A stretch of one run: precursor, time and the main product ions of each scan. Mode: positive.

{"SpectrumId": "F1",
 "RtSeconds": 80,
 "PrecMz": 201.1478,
 "x": [86.0970, 87.0981, 112.0849, 120.0781, 123.0366, 125.9630, 128.9538, 132.0985, 133.0742, 156.1251, 157.1066, 158.9668, 163.0053, 174.1287, 175.1401, 176.9717, 183.1479, 184.1532],
 "y": [100, 8, 28, 6, 7, 7, 7, 26, 6, 6, 45, 5, 6, 18, 9, 10, 11, 6]}

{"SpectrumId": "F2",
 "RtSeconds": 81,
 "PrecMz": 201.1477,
 "x": [83.0815, 86.0972, 87.1030, 99.0617, 112.0900, 117.9323, 128.9511, 132.0990, 136.0767, 139.1354, 141.9578, 154.0696, 156.1272, 157.1059, 168.0325, 174.1347, 175.1322, 183.1477],
 "y": [8, 100, 15, 11, 31, 12, 12, 15, 13, 10, 8, 8, 23, 36, 10, 78, 10, 14]}

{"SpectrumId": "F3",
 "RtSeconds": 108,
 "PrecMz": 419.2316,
 "x": [86.0948, 95.0582, 130.0855, 136.0784, 143.1193, 155.0802, 171.0767, 183.1493, 187.1089, 188.1079, 197.1343, 201.1237, 227.1378, 244.1284, 258.1622, 318.1690, 326.6733, 375.2049],
 "y": [25, 14, 20, 17, 22, 49, 26, 16, 100, 15, 19, 16, 34, 22, 14, 16, 18, 17]}

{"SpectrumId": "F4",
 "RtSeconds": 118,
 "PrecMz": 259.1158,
 "x": [84.0452, 86.0600, 86.0937, 112.0792, 127.0813, 128.0731, 129.1001, 136.0774, 138.1254, 168.0862, 186.1435, 194.1243, 211.0280, 211.1328, 225.1813, 246.1436, 254.1660, 259.1187],
 "y": [20, 23, 24, 20, 18, 21, 16, 19, 12, 13, 14, 13, 15, 15, 12, 12, 12, 100]}

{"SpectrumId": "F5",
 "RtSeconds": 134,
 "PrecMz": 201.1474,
 "x": [86.0961, 87.0762, 87.0952, 95.0630, 112.0856, 113.0922, 114.1042, 115.0879, 116.0658, 132.1045, 143.0805, 155.1285, 158.0920, 159.9660, 166.1238, 175.1177, 178.1305, 185.1051],
 "y": [100, 3, 11, 5, 15, 3, 4, 2, 3, 16, 4, 3, 3, 4, 2, 5, 3, 6]}

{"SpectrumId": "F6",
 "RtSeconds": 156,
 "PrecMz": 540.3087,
 "x": [86.0961, 141.1021, 155.1178, 183.1123, 183.1490, 195.1124, 200.1387, 201.1428, 211.1424, 215.1390, 216.1434, 228.1340, 308.1975, 316.1880, 409.2417, 417.7408, 418.2399, 537.3032],
 "y": [19, 7, 13, 8, 12, 6, 64, 6, 6, 100, 14, 22, 7, 6, 7, 9, 5, 6]}

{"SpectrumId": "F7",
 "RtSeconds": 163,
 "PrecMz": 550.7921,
 "x": [120.0812, 127.0859, 133.0603, 136.0755, 155.0811, 183.1491, 213.0865, 217.1337, 230.1136, 231.1160, 235.1445, 245.1272, 263.1386, 337.2223, 360.1940, 365.2186, 366.2201, 399.2020],
 "y": [4, 5, 4, 27, 17, 8, 8, 13, 100, 9, 18, 9, 8, 14, 4, 20, 4, 5]}

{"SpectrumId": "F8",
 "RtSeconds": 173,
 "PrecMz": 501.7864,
 "x": [86.0962, 120.0789, 127.0850, 136.0756, 155.0816, 183.1461, 185.1665, 213.1573, 217.1326, 229.1543, 230.1594, 245.1300, 286.1746, 376.2249, 383.2288, 384.2325, 399.2018, 408.1876],
 "y": [59, 38, 14, 96, 18, 17, 27, 23, 21, 100, 21, 16, 14, 12, 70, 14, 25, 12]}

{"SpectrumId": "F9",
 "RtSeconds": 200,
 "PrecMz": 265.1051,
 "x": [99.0566, 120.0768, 125.0590, 147.0794, 166.0838, 170.9920, 193.1695, 201.0799, 223.0602, 224.0905, 224.1212, 225.0441, 231.0689, 232.1118, 237.1005, 256.1365, 263.1544, 265.1055],
 "y": [7, 6, 10, 5, 6, 7, 6, 8, 12, 6, 7, 26, 8, 13, 8, 9, 9, 100]}

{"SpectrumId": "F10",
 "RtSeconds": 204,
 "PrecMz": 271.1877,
 "x": [86.0612, 86.0949, 88.0751, 102.0890, 106.0823, 113.1339, 149.1278, 180.0605, 185.0616, 211.1485, 229.1224, 242.1138, 244.1310, 255.1586, 256.2677, 271.1877],
 "y": [14, 16, 48, 14, 28, 16, 17, 24, 17, 43, 26, 12, 10, 26, 17, 100]}

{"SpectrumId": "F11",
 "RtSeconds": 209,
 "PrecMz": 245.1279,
 "x": [113.9829, 114.9668, 115.0731, 118.0871, 120.0789, 127.1101, 132.0994, 153.0654, 154.0760, 155.0743, 168.0215, 202.0646, 214.0302, 217.1356, 221.0116, 224.1212, 229.0957, 245.1318],
 "y": [6, 10, 8, 9, 34, 8, 18, 9, 17, 12, 11, 8, 11, 20, 12, 11, 11, 100]}

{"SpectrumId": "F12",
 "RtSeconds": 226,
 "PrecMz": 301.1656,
 "x": [84.9598, 97.1004, 113.0583, 114.0574, 121.1073, 160.9935, 187.9556, 191.0835, 204.1188, 209.0504, 216.1723, 228.0944, 229.0072, 261.0779, 264.9863, 279.0359, 279.0610],
 "y": [10, 12, 100, 18, 12, 6, 7, 13, 16, 10, 9, 10, 12, 10, 12, 8, 6]}

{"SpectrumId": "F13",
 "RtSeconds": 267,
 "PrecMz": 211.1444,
 "x": [86.0965, 98.0627, 99.9771, 125.0688, 129.9357, 152.9366, 153.0659, 154.0738, 155.0754, 165.1342, 179.1389, 183.1514, 185.1064, 209.1209, 211.1460],
 "y": [19, 6, 6, 5, 3, 5, 5, 9, 6, 4, 4, 15, 4, 5, 100]}

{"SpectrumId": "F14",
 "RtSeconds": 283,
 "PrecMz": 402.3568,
 "x": [143.0885, 193.0925, 198.9855, 209.1505, 211.9281, 233.0903, 253.1177, 261.1470, 283.2648, 284.2678, 301.0876, 328.0761, 329.0606, 345.1364, 362.1586, 367.0730, 372.2079, 402.3605],
 "y": [3, 5, 4, 3, 4, 4, 3, 4, 100, 11, 4, 5, 4, 4, 3, 3, 4, 84]}

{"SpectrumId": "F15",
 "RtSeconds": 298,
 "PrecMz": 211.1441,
 "x": [86.0972, 97.0644, 98.0617, 112.9914, 114.0915, 125.9838, 138.1201, 138.1409, 154.0751, 155.1446, 156.1595, 158.1058, 158.9938, 168.1355, 183.1517, 195.1220, 211.1460],
 "y": [16, 2, 8, 3, 7, 4, 2, 2, 5, 2, 2, 2, 3, 2, 14, 2, 100]}

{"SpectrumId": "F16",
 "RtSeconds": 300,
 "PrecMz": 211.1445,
 "x": [86.0959, 87.0983, 98.0577, 99.0615, 109.0538, 125.0642, 129.0988, 138.1237, 140.9457, 152.1013, 155.9816, 168.8659, 170.0992, 170.1794, 183.1516, 185.0714, 192.1037, 211.1462],
 "y": [15, 5, 13, 5, 7, 6, 5, 6, 6, 6, 6, 5, 7, 6, 16, 5, 5, 100]}

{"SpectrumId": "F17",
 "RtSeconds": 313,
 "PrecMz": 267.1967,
 "x": [84.0718, 111.0434, 120.0840, 136.0650, 139.0452, 152.9750, 184.9491, 187.9710, 197.1157, 207.0509, 209.0835, 211.1269, 214.1221, 230.0379, 237.0355, 238.9408, 247.9541, 267.1953],
 "y": [5, 6, 4, 11, 11, 4, 8, 6, 5, 4, 7, 7, 5, 9, 4, 8, 5, 100]}

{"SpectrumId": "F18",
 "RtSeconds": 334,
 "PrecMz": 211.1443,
 "x": [86.0986, 90.8987, 91.0404, 95.0727, 98.0583, 135.0084, 138.1251, 152.9436, 161.0170, 164.0775, 166.1244, 166.1510, 174.0459, 183.1520, 184.1513, 185.1611, 192.1492, 211.1456],
 "y": [12, 4, 6, 4, 10, 4, 4, 3, 2, 4, 3, 5, 3, 16, 6, 7, 2, 100]}

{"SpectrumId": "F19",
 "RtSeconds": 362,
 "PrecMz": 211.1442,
 "x": [86.0945, 98.0640, 102.0517, 120.0266, 127.0857, 138.1298, 151.0746, 153.0770, 154.0724, 155.1520, 179.0325, 211.1454],
 "y": [33, 6, 9, 6, 7, 6, 5, 10, 5, 7, 6, 100]}

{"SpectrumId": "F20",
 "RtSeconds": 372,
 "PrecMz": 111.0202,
 "x": [78.9995, 83.9945, 88.0027, 88.9994, 93.9935, 97.0106, 98.0099, 98.8727, 100.0128, 106.0179],
 "y": [50, 25, 100, 12, 12, 89, 10, 15, 14, 15]}

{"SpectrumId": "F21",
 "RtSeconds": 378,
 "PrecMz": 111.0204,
 "x": [77.9993, 78.9985, 83.9969, 88.0041, 93.0034, 97.0103, 98.0028, 106.0157],
 "y": [15, 66, 23, 100, 12, 69, 45, 17]}

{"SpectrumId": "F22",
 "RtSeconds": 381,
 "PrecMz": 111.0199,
 "x": [77.9982, 78.9996, 83.9934, 87.0029, 88.0045, 92.0331, 96.0072, 97.0108, 97.9981, 103.1051],
 "y": [10, 5, 11, 21, 100, 6, 5, 60, 12, 15]}

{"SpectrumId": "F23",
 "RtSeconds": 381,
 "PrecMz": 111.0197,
 "x": [78.9985, 83.9966, 87.0028, 87.8994, 87.9852, 88.0031, 88.9999, 91.0073, 92.9085, 97.0099, 97.9984, 99.9995],
 "y": [100, 51, 23, 10, 8, 53, 33, 14, 16, 53, 32, 18]}

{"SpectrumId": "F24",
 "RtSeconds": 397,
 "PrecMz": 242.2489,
 "x": [112.0283, 120.0781, 147.0519, 154.0699, 184.8762, 195.1817, 210.8815, 242.2497],
 "y": [7, 7, 7, 14, 5, 11, 4, 100]}

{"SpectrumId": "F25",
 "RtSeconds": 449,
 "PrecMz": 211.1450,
 "x": [86.0956, 87.0840, 99.0621, 114.0933, 138.1264, 139.1121, 154.0737, 155.1051, 166.1338, 170.1827, 183.1341, 184.1420, 211.1468],
 "y": [8, 6, 4, 6, 6, 5, 11, 7, 5, 5, 4, 6, 100]}

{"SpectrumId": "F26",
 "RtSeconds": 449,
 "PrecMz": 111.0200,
 "x": [78.9987, 83.9976, 88.0044, 89.0028, 91.0114, 91.1088, 91.9864, 93.0027, 93.9996, 97.0104, 97.9976, 98.9994, 100.0131, 101.0106, 109.0219],
 "y": [100, 46, 94, 27, 7, 6, 12, 21, 7, 17, 41, 10, 9, 19, 9]}

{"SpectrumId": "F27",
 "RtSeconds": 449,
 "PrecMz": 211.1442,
 "x": [86.0812, 86.0965, 98.0595, 125.0841, 127.0836, 135.0907, 154.0788, 183.1466, 211.1458],
 "y": [6, 25, 16, 5, 7, 6, 6, 10, 100]}

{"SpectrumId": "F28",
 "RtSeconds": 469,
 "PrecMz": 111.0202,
 "x": [78.9975, 79.9951, 83.9956, 87.0035, 88.0047, 88.9837, 89.0007, 93.0009, 97.0087, 97.9986, 100.0125, 111.0209],
 "y": [42, 16, 11, 8, 100, 6, 8, 11, 84, 52, 12, 11]}

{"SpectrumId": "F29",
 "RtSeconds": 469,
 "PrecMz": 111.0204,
 "x": [79.0001, 79.9947, 83.9977, 88.0027, 89.0024, 91.0095, 93.0035, 93.0721, 97.0103, 97.0363, 97.0947, 97.1334, 97.8997, 98.0020, 98.9984, 100.0139, 102.9464, 109.0189],
 "y": [52, 24, 26, 100, 28, 10, 12, 7, 40, 5, 8, 8, 11, 42, 11, 35, 9, 7]}

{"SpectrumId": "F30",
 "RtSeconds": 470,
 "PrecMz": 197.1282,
 "x": [97.0745, 121.1001, 124.1095, 125.0718, 156.1745, 160.9542, 181.1336, 192.9124, 197.1307],
 "y": [9, 11, 5, 8, 7, 6, 10, 7, 100]}

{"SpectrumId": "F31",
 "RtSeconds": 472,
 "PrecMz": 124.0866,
 "x": [83.0604, 124.0870],
 "y": [5, 100]}

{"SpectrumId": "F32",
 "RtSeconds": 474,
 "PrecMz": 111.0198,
 "x": [78.9992, 83.9972, 84.9931, 88.0041, 89.0005, 91.0063, 97.0110, 98.0063, 101.9531],
 "y": [25, 12, 14, 100, 14, 5, 41, 8, 6]}

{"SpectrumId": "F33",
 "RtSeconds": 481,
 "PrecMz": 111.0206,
 "x": [78.9994, 79.9973, 83.9957, 84.9961, 88.0015, 89.0017, 89.0984, 91.9887, 97.0101, 97.9980, 100.0120, 106.0153],
 "y": [37, 16, 46, 20, 100, 41, 9, 21, 43, 53, 24, 49]}

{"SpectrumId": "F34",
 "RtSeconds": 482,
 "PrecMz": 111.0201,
 "x": [78.9986, 79.9953, 83.9997, 88.0023, 91.0082, 93.0030, 93.9968, 94.0255, 97.0089, 97.9992, 106.0179],
 "y": [29, 19, 9, 100, 9, 20, 7, 7, 35, 37, 13]}

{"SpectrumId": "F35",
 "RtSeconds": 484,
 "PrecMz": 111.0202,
 "x": [77.9988, 78.9999, 79.9980, 83.9921, 88.0030, 89.0021, 94.0304, 97.0099, 98.0020, 100.0121, 106.0167],
 "y": [12, 64, 26, 27, 100, 10, 10, 9, 25, 15, 18]}

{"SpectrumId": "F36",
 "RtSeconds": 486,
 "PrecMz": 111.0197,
 "x": [78.9979, 80.9948, 83.9966, 85.0012, 88.0039, 96.8811, 97.0090, 97.9845, 98.9973, 100.0118, 106.0164, 109.0208],
 "y": [45, 5, 11, 6, 100, 5, 44, 6, 7, 8, 5, 6]}

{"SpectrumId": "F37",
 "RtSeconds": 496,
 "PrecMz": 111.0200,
 "x": [79.0000, 83.9967, 84.9980, 88.0048, 91.0081, 92.9043, 97.0096, 97.9962, 99.0874, 100.0110],
 "y": [25, 11, 18, 100, 15, 10, 69, 10, 12, 11]}

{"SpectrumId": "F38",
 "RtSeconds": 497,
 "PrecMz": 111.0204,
 "x": [79.0002, 84.9951, 88.0043, 89.0005, 93.0025, 93.0450, 97.0096, 98.0005, 100.0158, 105.9960],
 "y": [48, 45, 100, 45, 14, 12, 63, 25, 10, 17]}

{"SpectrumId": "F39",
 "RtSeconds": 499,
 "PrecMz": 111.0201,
 "x": [79.0001, 79.9941, 88.0027, 89.0057, 90.0008, 92.9890, 97.0090, 97.9967, 98.9967, 101.0140, 106.0156],
 "y": [100, 13, 19, 20, 23, 15, 91, 36, 18, 24, 24]}

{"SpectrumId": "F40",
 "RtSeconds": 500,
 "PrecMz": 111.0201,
 "x": [78.9994, 86.9939, 88.0038, 89.0020, 92.9998, 93.0407, 95.0621, 97.0095, 98.0047, 98.9931, 100.9893, 111.0211],
 "y": [83, 10, 100, 41, 9, 5, 16, 91, 37, 11, 15, 13]}

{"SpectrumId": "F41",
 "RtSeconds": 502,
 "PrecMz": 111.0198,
 "x": [78.9995, 79.9972, 83.9955, 88.0040, 88.9997, 93.0027, 97.0095, 106.0159],
 "y": [27, 11, 17, 100, 11, 12, 47, 8]}

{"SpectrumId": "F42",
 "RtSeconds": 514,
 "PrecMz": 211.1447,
 "x": [86.0977, 137.1113, 138.1262, 151.0925, 153.0598, 154.0663, 154.0975, 168.0866, 170.1865, 172.0856, 183.1513, 192.1190, 195.0772, 211.1456],
 "y": [13, 5, 12, 5, 7, 7, 5, 5, 5, 5, 7, 5, 5, 100]}

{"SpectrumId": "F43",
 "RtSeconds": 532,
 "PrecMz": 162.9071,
 "x": [79.0175, 83.0576, 96.0775, 109.0107, 117.0693, 123.0892, 126.9585, 135.0899, 137.1487, 148.0880, 160.0928],
 "y": [50, 100, 93, 93, 71, 86, 89, 71, 39, 86, 64]}

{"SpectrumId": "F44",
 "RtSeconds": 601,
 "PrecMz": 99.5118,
 "x": [74.9340, 77.9986, 78.9983, 79.0227, 79.9951, 82.9994, 83.9969, 84.9941, 87.0037, 88.0032, 89.0024, 90.9467, 91.0098, 92.9867, 93.0005, 94.0002, 97.0085, 98.0004],
 "y": [4, 27, 41, 5, 11, 11, 9, 4, 35, 100, 28, 9, 3, 3, 10, 8, 43, 5]}

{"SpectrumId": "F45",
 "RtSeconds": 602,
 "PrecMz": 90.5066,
 "x": [77.9985, 78.9989, 79.9950, 82.9938, 83.9971, 84.9934, 87.0036, 88.0033, 89.0017],
 "y": [37, 29, 4, 8, 14, 2, 56, 100, 13]}

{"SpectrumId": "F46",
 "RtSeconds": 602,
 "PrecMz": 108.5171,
 "x": [77.0013, 77.9988, 78.0204, 78.9986, 82.9962, 86.0072, 87.0038, 88.0022, 89.9416, 90.9877, 96.0080, 97.0046, 97.9994, 99.9470, 105.9939],
 "y": [7, 65, 3, 5, 25, 10, 100, 6, 2, 5, 18, 3, 2, 8, 2]}

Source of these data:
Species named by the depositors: Homo sapiens
Acquired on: maXis
Study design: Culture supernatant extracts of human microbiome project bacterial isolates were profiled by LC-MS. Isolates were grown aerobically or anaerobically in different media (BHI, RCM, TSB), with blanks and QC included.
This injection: method: C18 reverse phase, positive ESI, maXis Impact HD; extract: SPE, 100% methanol elution; setting: aerobic; medium: reinforced clostridial medium; strain: Acinetobacter radioresistens SK82; material: culture supernatant
Title: HMP cultures full set
